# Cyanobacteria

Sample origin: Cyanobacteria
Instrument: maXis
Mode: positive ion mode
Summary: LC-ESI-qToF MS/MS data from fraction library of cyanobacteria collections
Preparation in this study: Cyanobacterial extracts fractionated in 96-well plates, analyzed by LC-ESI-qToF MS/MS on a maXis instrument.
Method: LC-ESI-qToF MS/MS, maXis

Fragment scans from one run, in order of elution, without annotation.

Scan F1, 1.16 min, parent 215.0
90.5 / 23
98.0 / 24
99.5 / 40
107.0 / 42
108.5 / 17
116.0 / 48
137.0 / 100
137.1 / 9
137.5 / 24
138.0 / 35
138.5 / 15
139.0 / 17
146.0 / 92
146.5 / 9
147.0 / 15
176.0 / 37
177.5 / 10
215.1 / 9

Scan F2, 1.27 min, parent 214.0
82.4 / 9
98.0 / 19
99.5 / 11
107.0 / 18
108.5 / 15
109.0 / 11
116.0 / 34
117.5 / 16
125.0 / 9
135.0 / 10
137.0 / 100
138.0 / 11
138.5 / 9
146.0 / 52
147.0 / 15
155.0 / 9
176.0 / 26
176.5 / 9

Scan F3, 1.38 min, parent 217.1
98.0 / 15
99.5 / 13
107.0 / 25
108.5 / 16
116.0 / 50
117.0 / 12
117.5 / 11
137.0 / 66
138.0 / 12
141.0 / 15
146.0 / 100
146.5 / 11
147.0 / 41
176.0 / 17
177.0 / 19
178.9 / 21
217.0 / 11
217.1 / 16

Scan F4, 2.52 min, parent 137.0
63.9 / 9
76.3 / 8
90.5 / 36
98.0 / 33
99.5 / 14
100.5 / 7
107.0 / 44
108.0 / 7
108.5 / 43
116.0 / 8
116.0 / 100
116.5 / 7
117.0 / 7
119.0 / 7
120.0 / 6
125.0 / 15
134.9 / 8
135.0 / 7

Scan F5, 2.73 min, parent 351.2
169.1 / 7
194.9 / 7
197.1 / 8
235.1 / 7
235.9 / 7
275.2 / 7
277.0 / 7
289.0 / 7
290.0 / 9
292.1 / 8
296.2 / 7
311.0 / 8
319.2 / 8
320.9 / 8
348.3 / 8
349.2 / 17
351.2 / 100
351.3 / 8

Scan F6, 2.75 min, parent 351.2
133.0 / 7
133.1 / 7
163.0 / 7
173.4 / 7
207.2 / 7
239.1 / 7
252.9 / 7
274.9 / 7
285.0 / 8
289.1 / 9
303.9 / 7
309.0 / 7
323.9 / 8
349.2 / 12
349.2 / 15
351.1 / 12
351.2 / 100
351.2 / 14

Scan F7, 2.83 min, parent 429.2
94.0 / 7
135.1 / 7
163.0 / 9
196.1 / 8
217.1 / 9
231.1 / 13
255.0 / 7
259.1 / 8
271.1 / 7
292.9 / 8
343.9 / 8
349.2 / 8
352.9 / 8
353.9 / 8
365.1 / 9
402.4 / 8
427.3 / 7
429.2 / 100

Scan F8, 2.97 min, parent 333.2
119.1 / 7
127.1 / 7
153.1 / 6
160.1 / 7
180.0 / 13
252.6 / 7
254.0 / 6
258.0 / 22
261.6 / 8
275.1 / 6
276.0 / 6
282.0 / 8
327.8 / 7
331.1 / 9
331.2 / 10
333.1 / 7
333.2 / 100
333.2 / 6

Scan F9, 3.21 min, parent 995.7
126.5 / 9
251.2 / 8
336.1 / 10
339.9 / 10
381.2 / 8
417.1 / 10
438.2 / 9
493.3 / 11
541.3 / 8
547.2 / 9
604.3 / 8
650.8 / 9
728.7 / 8
881.2 / 9
915.9 / 10
935.6 / 8
935.9 / 8
995.6 / 100

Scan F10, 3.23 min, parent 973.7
134.1 / 20
186.2 / 22
219.1 / 12
291.2 / 33
356.2 / 50
357.2 / 17
368.3 / 15
395.3 / 11
453.3 / 11
489.3 / 12
618.4 / 20
619.4 / 23
626.4 / 17
627.4 / 15
844.5 / 100
845.5 / 45
846.5 / 12
973.6 / 29

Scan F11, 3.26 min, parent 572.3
134.1 / 3
275.2 / 4
320.2 / 4
365.2 / 3
396.2 / 12
397.2 / 4
397.4 / 4
424.2 / 4
466.2 / 3
484.7 / 3
490.3 / 4
491.3 / 8
508.3 / 42
509.3 / 10
510.3 / 5
525.3 / 4
572.3 / 100
572.4 / 5

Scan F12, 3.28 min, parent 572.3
190.0 / 4
192.1 / 3
197.1 / 3
228.0 / 4
275.2 / 5
278.2 / 3
303.2 / 4
323.2 / 3
361.8 / 4
396.2 / 10
439.0 / 4
490.3 / 4
508.3 / 15
509.3 / 8
522.2 / 4
555.5 / 4
570.8 / 4
572.3 / 100

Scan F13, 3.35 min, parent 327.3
107.6 / 9
213.1 / 8
231.0 / 8
237.1 / 8
260.1 / 8
263.2 / 8
264.6 / 7
274.0 / 8
281.9 / 8
295.1 / 8
303.3 / 7
304.3 / 8
309.2 / 8
320.5 / 9
325.1 / 13
325.2 / 16
327.2 / 11
327.3 / 100

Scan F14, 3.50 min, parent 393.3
54.9 / 7
69.7 / 8
139.8 / 7
149.0 / 7
163.1 / 7
167.0 / 7
237.9 / 10
239.2 / 7
255.9 / 7
257.0 / 7
279.2 / 7
297.2 / 7
303.1 / 7
308.0 / 7
346.4 / 7
361.8 / 8
377.3 / 7
393.3 / 100

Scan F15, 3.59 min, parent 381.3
159.0 / 6
255.9 / 8
261.9 / 7
272.5 / 6
286.1 / 7
291.0 / 6
301.6 / 5
303.6 / 6
306.9 / 6
321.2 / 6
323.3 / 6
360.7 / 5
361.3 / 10
371.1 / 6
379.1 / 6
379.2 / 7
379.2 / 22
381.3 / 100

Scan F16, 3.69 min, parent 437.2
117.1 / 4
232.2 / 5
284.1 / 5
300.9 / 4
308.1 / 4
312.8 / 4
314.5 / 5
315.9 / 4
321.1 / 4
336.0 / 4
357.1 / 4
360.9 / 4
381.3 / 5
387.5 / 4
418.5 / 4
418.9 / 4
434.3 / 4
437.2 / 100

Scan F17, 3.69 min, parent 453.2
131.2 / 9
135.1 / 7
159.0 / 7
211.0 / 6
228.1 / 8
246.1 / 7
256.9 / 6
258.0 / 7
258.9 / 6
285.3 / 10
294.9 / 7
298.5 / 7
338.1 / 9
373.2 / 7
392.4 / 7
412.2 / 7
451.3 / 6
453.2 / 100

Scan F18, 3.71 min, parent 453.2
59.4 / 4
201.0 / 4
216.9 / 5
219.2 / 4
238.1 / 4
272.9 / 4
273.9 / 5
295.0 / 5
300.0 / 4
341.9 / 7
347.1 / 5
361.0 / 4
367.4 / 4
373.0 / 5
374.2 / 6
408.3 / 4
453.1 / 4
453.2 / 100

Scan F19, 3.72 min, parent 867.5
288.4 / 2
437.2 / 11
452.3 / 3
453.2 / 100
453.9 / 2
454.2 / 35
454.4 / 3
455.2 / 13
456.2 / 6
568.2 / 3
589.3 / 2
610.4 / 2
611.7 / 2
669.4 / 3
740.3 / 2
770.1 / 2
793.1 / 3
813.0 / 3

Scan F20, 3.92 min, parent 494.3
232.9 / 4
282.9 / 4
288.9 / 4
294.2 / 4
332.9 / 4
354.9 / 4
361.0 / 4
367.2 / 4
367.9 / 4
374.9 / 4
387.8 / 5
393.6 / 4
424.2 / 5
437.2 / 7
441.2 / 4
441.8 / 4
476.8 / 4
494.2 / 100

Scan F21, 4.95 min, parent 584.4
106.7 / 8
137.1 / 5
161.1 / 10
172.1 / 6
179.1 / 6
195.1 / 6
274.1 / 13
278.9 / 7
286.1 / 7
327.2 / 6
370.9 / 7
374.9 / 7
449.2 / 6
504.9 / 6
514.0 / 6
527.0 / 7
528.8 / 6
584.3 / 100

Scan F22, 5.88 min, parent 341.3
70.2 / 9
134.0 / 7
142.9 / 9
163.1 / 9
166.9 / 7
203.1 / 7
226.1 / 15
227.2 / 7
257.1 / 7
258.3 / 6
259.8 / 9
288.4 / 8
292.5 / 9
302.2 / 7
317.2 / 7
331.2 / 7
339.2 / 7
341.3 / 100

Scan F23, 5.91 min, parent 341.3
133.1 / 6
156.1 / 8
159.0 / 8
202.0 / 7
207.9 / 9
217.9 / 7
242.3 / 6
258.0 / 6
280.6 / 8
282.9 / 6
298.9 / 9
299.6 / 9
308.5 / 8
322.7 / 6
323.3 / 6
339.2 / 8
339.3 / 8
341.3 / 100

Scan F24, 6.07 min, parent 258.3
71.8 / 5
79.4 / 6
108.2 / 5
122.1 / 5
129.0 / 5
140.1 / 5
140.9 / 5
149.1 / 6
180.9 / 5
181.0 / 6
189.0 / 7
196.9 / 6
217.1 / 5
235.6 / 7
240.3 / 6
256.3 / 35
258.3 / 100
258.3 / 8

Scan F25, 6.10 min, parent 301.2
160.1 / 6
179.2 / 6
215.9 / 7
227.0 / 7
238.0 / 9
245.1 / 7
247.9 / 6
257.2 / 7
258.3 / 11
260.7 / 6
260.9 / 6
267.0 / 8
275.0 / 7
275.5 / 6
301.1 / 100
301.2 / 7
301.3 / 6
301.5 / 6

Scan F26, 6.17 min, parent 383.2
187.7 / 3
220.1 / 3
225.1 / 3
226.1 / 3
267.1 / 3
281.2 / 3
282.9 / 3
305.6 / 4
307.2 / 3
310.7 / 3
321.1 / 3
324.3 / 3
326.5 / 3
358.3 / 3
364.9 / 4
383.2 / 100
383.3 / 4
383.4 / 3

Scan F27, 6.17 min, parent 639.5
96.8 / 6
213.1 / 5
243.1 / 5
274.9 / 6
283.3 / 5
305.1 / 5
313.2 / 5
358.3 / 5
363.1 / 5
383.2 / 6
448.8 / 5
492.9 / 4
498.9 / 6
529.8 / 6
549.7 / 5
563.8 / 5
579.1 / 5
639.4 / 100

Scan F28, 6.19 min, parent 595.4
183.1 / 8
200.1 / 6
227.0 / 9
232.1 / 5
264.4 / 6
283.2 / 5
311.9 / 6
317.1 / 12
319.1 / 7
334.6 / 6
502.0 / 6
507.2 / 6
509.3 / 10
512.0 / 6
546.9 / 7
563.3 / 6
592.4 / 8
595.4 / 100

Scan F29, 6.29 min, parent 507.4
159.0 / 3
227.0 / 4
258.0 / 3
305.2 / 3
350.9 / 3
371.2 / 3
398.9 / 3
419.9 / 3
422.2 / 3
428.9 / 4
437.2 / 4
441.9 / 4
450.1 / 3
486.1 / 4
490.3 / 3
492.5 / 3
505.3 / 4
507.3 / 100

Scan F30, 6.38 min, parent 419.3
64.7 / 1
142.1 / 1
147.0 / 1
177.4 / 2
193.8 / 1
206.6 / 1
236.3 / 2
243.9 / 1
313.1 / 1
321.1 / 2
333.2 / 2
335.2 / 2
361.3 / 1
371.1 / 2
407.2 / 1
410.1 / 1
419.2 / 15
419.3 / 100

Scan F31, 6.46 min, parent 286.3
82.5 / 7
113.0 / 6
127.9 / 5
140.0 / 5
169.6 / 5
180.1 / 6
220.9 / 9
226.1 / 4
229.1 / 5
232.9 / 5
236.9 / 5
237.1 / 6
254.2 / 4
256.9 / 6
270.2 / 5
284.3 / 13
284.3 / 6
286.3 / 100

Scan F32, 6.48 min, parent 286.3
62.1 / 6
65.1 / 5
100.0 / 7
111.1 / 5
150.1 / 7
151.0 / 7
165.2 / 6
175.1 / 7
178.9 / 5
220.9 / 6
227.9 / 7
233.6 / 5
259.0 / 5
270.3 / 6
284.3 / 7
284.3 / 10
286.3 / 100
286.4 / 5

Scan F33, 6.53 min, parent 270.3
112.5 / 5
112.8 / 7
133.4 / 7
142.5 / 6
159.0 / 5
167.1 / 6
187.0 / 6
213.2 / 6
216.9 / 7
231.9 / 6
232.3 / 5
232.9 / 5
239.1 / 6
244.9 / 7
246.0 / 5
246.2 / 6
251.2 / 7
270.3 / 100

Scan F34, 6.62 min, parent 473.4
122.1 / 7
235.1 / 8
244.9 / 7
263.7 / 7
271.3 / 7
272.2 / 7
278.0 / 8
318.6 / 8
341.1 / 7
349.9 / 7
404.9 / 7
420.8 / 6
426.9 / 7
428.2 / 7
429.2 / 6
473.1 / 7
473.3 / 100
473.4 / 10

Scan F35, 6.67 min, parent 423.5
140.1 / 19
140.9 / 10
141.1 / 9
153.5 / 11
156.1 / 10
157.0 / 9
250.9 / 9
286.9 / 9
288.9 / 9
306.9 / 10
331.2 / 9
342.2 / 10
357.2 / 10
365.1 / 11
367.2 / 10
379.0 / 10
385.2 / 11
423.4 / 100

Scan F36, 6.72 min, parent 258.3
47.8 / 5
51.5 / 7
125.1 / 6
133.1 / 5
136.8 / 8
150.9 / 6
151.1 / 6
151.1 / 6
161.8 / 6
174.1 / 6
184.9 / 6
203.7 / 6
224.1 / 7
240.3 / 7
247.0 / 5
249.1 / 6
256.3 / 13
258.3 / 100

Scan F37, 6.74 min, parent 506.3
159.0 / 4
175.1 / 4
199.1 / 4
203.1 / 4
203.1 / 5
225.1 / 4
227.0 / 4
235.1 / 8
271.6 / 4
306.9 / 4
310.2 / 4
310.9 / 4
408.5 / 4
415.2 / 5
439.2 / 4
460.2 / 7
503.3 / 4
506.2 / 100

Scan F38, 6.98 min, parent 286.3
67.8 / 2
71.2 / 2
79.9 / 2
82.0 / 2
82.9 / 2
166.0 / 2
173.0 / 2
174.0 / 2
189.1 / 2
200.9 / 2
220.9 / 6
225.1 / 2
247.0 / 2
271.6 / 2
284.3 / 20
286.2 / 2
286.3 / 2
286.3 / 100

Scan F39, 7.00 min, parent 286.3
127.2 / 2
128.9 / 3
132.7 / 2
133.1 / 3
151.1 / 2
152.9 / 3
156.6 / 3
220.9 / 4
228.3 / 2
229.8 / 2
243.1 / 2
256.9 / 3
265.9 / 5
268.3 / 5
284.3 / 4
284.3 / 22
286.2 / 3
286.3 / 100

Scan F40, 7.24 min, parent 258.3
153.1 / 5
154.2 / 4
179.0 / 5
181.1 / 5
190.0 / 4
207.2 / 5
211.0 / 5
217.1 / 5
230.4 / 4
236.2 / 5
241.3 / 4
244.6 / 4
247.6 / 5
254.9 / 4
256.2 / 5
256.3 / 11
258.1 / 5
258.3 / 100

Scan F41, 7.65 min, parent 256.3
61.7 / 2
93.3 / 3
102.2 / 2
160.8 / 3
189.0 / 3
197.9 / 3
207.1 / 2
207.2 / 3
212.9 / 3
219.2 / 3
239.7 / 3
240.3 / 3
241.4 / 2
241.6 / 3
250.9 / 2
254.2 / 2
256.1 / 2
256.3 / 100

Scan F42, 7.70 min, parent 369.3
156.1 / 6
207.2 / 7
267.0 / 7
267.1 / 6
285.0 / 7
286.0 / 7
304.9 / 7
312.3 / 7
321.1 / 7
329.2 / 7
339.2 / 7
348.2 / 6
366.5 / 7
367.7 / 9
369.2 / 6
369.2 / 6
369.3 / 100
369.4 / 7

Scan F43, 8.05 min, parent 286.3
122.1 / 4
130.8 / 3
146.2 / 4
177.2 / 4
190.0 / 3
201.9 / 4
207.1 / 4
209.4 / 4
220.9 / 5
243.2 / 4
244.0 / 3
249.2 / 3
261.6 / 4
268.3 / 4
284.1 / 4
284.3 / 10
286.2 / 5
286.3 / 100

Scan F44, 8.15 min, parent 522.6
85.3 / 10
186.1 / 9
221.9 / 7
268.3 / 8
269.0 / 7
270.3 / 7
307.2 / 8
319.3 / 8
325.3 / 8
458.4 / 7
461.2 / 7
475.6 / 7
481.2 / 10
497.2 / 7
515.7 / 7
520.6 / 9
522.6 / 100
522.7 / 7

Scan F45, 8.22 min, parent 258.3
117.1 / 6
117.3 / 6
126.5 / 6
159.0 / 6
187.1 / 9
189.2 / 6
192.9 / 6
227.1 / 6
232.9 / 7
232.9 / 9
235.9 / 6
240.3 / 8
241.1 / 6
244.2 / 6
256.1 / 8
256.3 / 13
258.1 / 6
258.3 / 100

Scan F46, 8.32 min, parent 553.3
160.1 / 7
187.9 / 6
227.2 / 7
288.9 / 9
347.9 / 7
398.0 / 7
398.9 / 7
415.5 / 7
418.9 / 6
425.2 / 6
451.7 / 7
473.1 / 8
486.9 / 7
550.6 / 9
551.6 / 6
553.3 / 100
553.3 / 11
553.4 / 11

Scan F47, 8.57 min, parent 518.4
88.4 / 61
159.0 / 52
169.2 / 38
226.9 / 37
254.6 / 46
275.2 / 39
305.2 / 44
393.0 / 50
417.8 / 39
433.0 / 40
453.8 / 37
464.9 / 56
511.8 / 44
515.4 / 100
516.4 / 40
516.4 / 71
516.8 / 50
518.3 / 42

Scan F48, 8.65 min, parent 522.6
161.1 / 3
265.1 / 3
288.9 / 2
299.0 / 3
301.2 / 2
305.6 / 3
334.9 / 3
359.2 / 3
378.2 / 3
393.9 / 3
404.8 / 4
405.3 / 3
408.8 / 3
503.3 / 2
519.3 / 3
520.6 / 3
522.3 / 3
522.6 / 100

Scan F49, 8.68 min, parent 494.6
144.1 / 10
159.0 / 7
227.0 / 6
284.3 / 7
285.9 / 8
288.9 / 7
289.9 / 6
333.2 / 7
356.9 / 7
359.2 / 7
363.9 / 6
446.8 / 7
451.0 / 7
453.3 / 6
461.8 / 6
490.9 / 6
494.3 / 7
494.6 / 100

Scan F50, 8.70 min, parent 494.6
216.1 / 5
227.0 / 12
251.2 / 6
270.3 / 6
288.9 / 15
301.2 / 6
330.1 / 5
382.8 / 7
395.2 / 6
424.9 / 5
425.2 / 6
427.8 / 5
452.3 / 6
455.2 / 6
492.6 / 6
494.3 / 6
494.6 / 100
494.7 / 7

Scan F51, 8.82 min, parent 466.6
74.6 / 5
158.9 / 5
158.9 / 6
208.9 / 5
216.0 / 6
242.3 / 5
259.9 / 7
331.2 / 7
337.9 / 5
343.8 / 7
353.3 / 6
381.2 / 5
402.2 / 5
461.2 / 5
466.3 / 11
466.5 / 100

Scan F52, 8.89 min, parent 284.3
120.0 / 2
121.0 / 2
129.2 / 2
139.1 / 2
151.2 / 2
171.1 / 2
186.9 / 2
187.6 / 2
202.2 / 2
216.1 / 2
220.9 / 2
227.7 / 3
243.9 / 2
255.9 / 2
258.3 / 2
265.3 / 2
282.3 / 2
284.3 / 100

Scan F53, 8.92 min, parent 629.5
83.8 / 8
91.0 / 7
189.9 / 8
220.9 / 9
221.1 / 10
226.9 / 8
265.2 / 7
281.0 / 6
301.2 / 7
325.2 / 7
362.9 / 8
372.2 / 7
424.9 / 14
427.9 / 6
560.8 / 7
560.9 / 9
627.5 / 7
629.4 / 100

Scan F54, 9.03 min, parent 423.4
157.7 / 3
210.9 / 3
239.0 / 4
263.1 / 3
275.2 / 3
288.9 / 10
314.2 / 3
328.9 / 4
363.3 / 4
384.3 / 3
388.2 / 4
388.7 / 3
401.2 / 3
420.7 / 3
421.2 / 4
421.3 / 3
423.2 / 3
423.3 / 100

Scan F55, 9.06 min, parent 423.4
214.9 / 4
216.9 / 4
250.9 / 4
251.0 / 5
288.9 / 15
290.9 / 4
297.4 / 4
331.2 / 3
343.2 / 4
353.3 / 4
359.2 / 3
359.3 / 5
365.3 / 3
375.8 / 4
385.2 / 4
421.2 / 4
421.3 / 7
423.3 / 100

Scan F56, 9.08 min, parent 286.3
59.2 / 5
65.4 / 4
67.2 / 4
122.7 / 3
136.0 / 3
140.7 / 4
156.2 / 3
193.9 / 3
194.9 / 4
203.0 / 3
220.9 / 12
244.8 / 4
262.1 / 5
271.3 / 3
284.3 / 19
286.1 / 4
286.3 / 100
286.4 / 4

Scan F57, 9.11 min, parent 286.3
120.3 / 3
132.1 / 3
145.1 / 3
169.2 / 3
197.1 / 3
215.9 / 3
218.1 / 3
220.9 / 6
225.2 / 4
234.5 / 4
253.5 / 3
254.8 / 3
258.3 / 3
265.7 / 4
268.3 / 4
284.3 / 23
286.2 / 3
286.3 / 100

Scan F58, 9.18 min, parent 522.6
159.0 / 3
227.0 / 3
338.5 / 2
349.0 / 3
378.2 / 2
385.3 / 2
430.9 / 2
441.0 / 2
453.3 / 3
456.9 / 2
468.9 / 2
483.3 / 2
517.9 / 3
520.6 / 6
522.5 / 2
522.6 / 100
522.8 / 2
522.9 / 2

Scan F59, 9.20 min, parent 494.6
146.9 / 4
159.0 / 8
226.9 / 3
232.9 / 4
243.3 / 4
270.3 / 4
288.9 / 20
318.8 / 4
326.8 / 6
362.3 / 4
383.1 / 5
385.2 / 3
386.9 / 4
449.7 / 4
455.1 / 4
492.5 / 6
494.6 / 100
495.0 / 4

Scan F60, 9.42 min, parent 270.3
51.1 / 6
58.5 / 5
87.4 / 5
108.3 / 5
139.1 / 5
163.6 / 6
176.9 / 5
195.1 / 5
211.1 / 4
231.8 / 5
239.1 / 4
255.2 / 5
268.2 / 5
270.3 / 100
270.3 / 11
